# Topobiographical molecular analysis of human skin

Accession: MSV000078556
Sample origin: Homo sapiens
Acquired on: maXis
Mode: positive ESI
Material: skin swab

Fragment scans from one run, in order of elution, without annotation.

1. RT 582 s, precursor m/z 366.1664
105.029 100
146.961 79
207.107 79
243.092 75
364.128 71

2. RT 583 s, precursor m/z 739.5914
736.565 100
737.067 85
737.569 48
736.495 20
738.071 17
735.995 14
115.110 10
736.994 10
735.498 8
117.090 6
173.151 5
728.564 4
231.196 4
233.179 3

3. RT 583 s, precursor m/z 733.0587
729.011 100
729.516 66
173.152 56
730.014 29
115.111 20
117.090 17
730.530 16
725.010 12
728.044 11
231.191 11
728.523 11
730.574 10
731.242 10
157.122 9

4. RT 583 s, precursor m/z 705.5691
365.135 100
173.154 45
366.138 32
231.196 29
175.134 29
291.216 25
117.090 23
174.156 19
289.236 17
115.073 14
232.190 13
348.283 13
347.273 12
703.999 11

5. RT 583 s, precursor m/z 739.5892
737.068 100
736.567 95
737.568 50
735.994 17
738.075 15
736.498 12
735.493 11
736.999 7
173.153 6
117.090 6
231.193 5
737.495 5
714.545 3
728.056 3

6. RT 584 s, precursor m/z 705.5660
173.154 100
231.195 66
365.137 46
366.139 31
115.110 27
233.175 25
117.092 24
175.137 19
289.239 18
291.216 17
697.512 17
347.277 17
349.257 16
523.384 16

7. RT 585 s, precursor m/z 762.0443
727.506 100
728.011 63
728.505 38
759.573 16
758.576 15
253.217 13
729.507 11
307.273 9
391.818 9
211.195 8
533.416 8
533.553 8
728.260 8
729.023 8

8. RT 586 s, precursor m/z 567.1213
561.079 100
561.409 88
214.156 64
559.760 63
559.423 50
117.089 42
173.154 40
272.197 33
565.102 31
185.136 31
233.175 30
560.101 29
301.219 29
562.730 29

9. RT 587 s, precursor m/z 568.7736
566.753 100
561.079 76
567.087 70
561.408 58
561.745 42
173.155 32
272.198 28
562.729 24
243.176 24
563.061 20
255.153 19
117.091 18
115.111 18
233.176 16

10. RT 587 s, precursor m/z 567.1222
561.415 100
561.748 73
173.153 70
562.729 55
559.427 53
559.759 41
561.078 37
115.111 32
565.439 30
233.173 30
560.087 29
214.154 23
563.389 22
301.218 22

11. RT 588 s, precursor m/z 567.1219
561.077 100
559.761 83
563.062 82
561.414 77
233.176 63
562.730 61
561.746 52
269.721 50
559.423 45
565.105 44
272.198 42
173.154 41
565.440 38
562.418 30

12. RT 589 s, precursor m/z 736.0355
733.518 100
733.016 57
734.018 50
734.521 31
173.152 25
115.111 9
233.171 9
281.249 8
117.089 8
231.193 7
116.111 7
159.136 5
463.264 5
243.943 5

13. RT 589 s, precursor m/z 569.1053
567.088 100
566.755 89
567.423 75
561.075 60
563.059 57
272.198 52
243.176 51
173.155 49
233.177 46
561.414 44
214.156 37
562.731 36
561.750 35
301.216 35

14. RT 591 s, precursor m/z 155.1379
112.087 100
115.965 33
126.966 31

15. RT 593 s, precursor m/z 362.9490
163.074 100
105.033 39
107.966 25
226.953 19
151.092 18
158.968 16
336.896 14

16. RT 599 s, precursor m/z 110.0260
99.012 100
90.008 48
100.012 22
97.951 21
91.007 20
92.005 20

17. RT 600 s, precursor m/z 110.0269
100.014 100
99.012 71
90.006 61
91.010 36
97.951 35
98.012 35
97.929 29
